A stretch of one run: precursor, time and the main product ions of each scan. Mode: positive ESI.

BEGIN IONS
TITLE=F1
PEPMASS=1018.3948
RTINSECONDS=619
89.0625 6
133.0876 18
147.1211 2
177.1147 6
179.1463 3
195.1256 5
221.1392 3
239.1517 4
245.2299 6
263.2404 16
264.2442 3
281.2540 3
283.1779 6
289.2560 3
307.2665 100
308.2701 23
309.2783 9
311.2992 2
327.2062 5
351.2960 3
961.0059 2
961.3432 4
961.6744 4
1014.3772 3
1014.7123 3
1015.2371 2
1015.7182 3
1016.7332 5
END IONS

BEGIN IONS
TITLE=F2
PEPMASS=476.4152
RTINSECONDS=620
137.0644 6
147.0833 5
151.0780 26
152.0760 6
165.0583 12
165.0953 15
167.0723 100
168.0766 10
171.0175 5
175.0751 6
177.0921 11
179.0744 7
179.1102 5
181.0856 7
189.0908 11
189.1299 4
191.1120 6
193.0861 10
203.1118 8
207.1059 26
217.1231 5
221.1176 9
235.1337 8
291.1992 7
307.2679 5
413.3447 10
431.3568 94
432.3601 42
END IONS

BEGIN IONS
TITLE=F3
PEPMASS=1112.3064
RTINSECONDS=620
89.0617 4
133.0876 12
144.0802 4
166.0918 5
175.0986 3
177.1141 7
188.1072 4
221.1399 3
239.1516 3
245.2289 10
263.2409 13
264.2442 3
289.2551 3
307.2664 100
308.2697 24
309.2799 7
351.2963 3
680.4442 5
680.9431 5
877.5041 3
1053.6157 10
1054.6093 4
1108.4341 3
1108.7703 3
1109.3168 4
1109.8151 4
1110.3246 4
1112.2979 43
END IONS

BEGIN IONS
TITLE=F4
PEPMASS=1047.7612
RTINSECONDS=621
89.0614 5
133.0875 13
177.1140 6
195.1241 4
221.1421 2
239.1519 6
245.2311 6
246.2328 2
263.2388 13
283.1782 5
289.2593 3
307.2661 100
308.2703 24
309.2825 10
325.2765 2
327.2086 3
351.2936 3
881.7663 4
990.7013 2
1044.3942 3
1044.7225 4
1045.7584 6
1046.2587 7
1047.7587 6
END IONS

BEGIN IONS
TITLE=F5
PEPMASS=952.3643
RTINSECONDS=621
89.0619 7
95.0891 2
109.1017 2
133.0875 20
145.0899 2
153.1306 2
165.0920 3
177.1152 8
195.1244 9
239.1481 4
245.2284 10
263.2396 19
264.2422 4
281.2548 2
283.1794 4
305.2506 3
307.2667 100
308.2695 23
309.2794 7
351.2943 3
443.4033 2
516.4467 3
541.3785 3
585.4012 3
701.4018 4
702.4053 3
950.6528 3
END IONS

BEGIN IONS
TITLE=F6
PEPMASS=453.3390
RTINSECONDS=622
187.0389 100
188.0415 13
205.0481 7
453.3385 26
END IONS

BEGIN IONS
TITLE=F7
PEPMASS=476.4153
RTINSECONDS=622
137.0603 12
151.0772 18
161.0996 6
165.0565 13
165.0925 25
167.0725 100
168.0755 11
175.0753 7
175.1149 8
177.0928 15
179.0716 8
181.0846 8
189.0894 12
191.1094 6
193.0879 13
203.1120 21
205.1253 7
207.1045 19
208.1084 8
217.1250 19
221.1211 10
231.1397 8
263.1664 6
403.3556 7
428.3658 13
429.3750 8
431.3571 100
432.3599 32
END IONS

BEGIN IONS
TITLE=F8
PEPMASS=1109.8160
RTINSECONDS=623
89.0612 3
133.0888 13
144.0774 3
166.0908 3
177.1148 7
179.1457 2
188.1067 3
195.1290 2
221.1441 3
239.1520 3
245.2282 9
263.2398 14
264.2398 3
281.2503 2
283.1807 3
307.2126 3
307.2667 100
308.2701 20
309.2800 6
677.9645 2
680.4410 5
680.9403 3
681.4388 2
1053.6150 7
1054.6213 2
1107.3207 2
1108.1063 4
1109.8226 4
END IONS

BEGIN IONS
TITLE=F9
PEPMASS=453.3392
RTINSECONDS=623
187.0388 100
188.0428 16
205.0489 6
453.3383 42
END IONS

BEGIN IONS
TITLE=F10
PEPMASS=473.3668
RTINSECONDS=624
137.0619 14
151.0770 28
163.0799 8
165.0571 25
165.0925 33
167.0719 100
168.0753 8
175.0789 10
177.0940 15
179.0682 13
181.0875 7
189.0942 21
193.0888 12
203.1055 11
204.1128 12
207.1046 30
217.1271 13
221.1209 9
231.1382 6
235.1348 7
245.1587 6
291.2033 6
307.2699 6
403.3612 6
413.3517 7
428.3607 15
431.3557 85
432.3598 21
END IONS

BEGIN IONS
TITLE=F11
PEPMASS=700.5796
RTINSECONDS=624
81.0789 4
165.0934 100
166.0937 6
184.0758 94
245.2275 3
252.2708 6
264.2722 55
265.2729 11
270.3184 23
282.2850 11
307.2659 10
308.2722 5
365.1024 4
429.3724 6
502.4973 4
520.5122 11
521.5115 5
682.5710 4
END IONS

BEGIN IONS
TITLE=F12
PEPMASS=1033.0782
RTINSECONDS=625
89.0622 5
109.1018 2
133.0871 16
135.1170 3
137.1337 2
175.1461 2
177.1147 8
195.1232 6
239.1515 8
245.2277 7
263.2392 12
264.2401 2
283.1807 5
289.2536 2
307.2665 100
308.2700 19
309.2778 6
327.2034 4
351.2929 3
865.6461 2
976.0223 3
1029.0485 4
END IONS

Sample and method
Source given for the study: food metagenome
MS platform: maXis
Method: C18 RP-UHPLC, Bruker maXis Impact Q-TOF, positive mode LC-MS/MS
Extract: ethanol
Material: food and beverage
Study: Global Foodomics dataset 3500
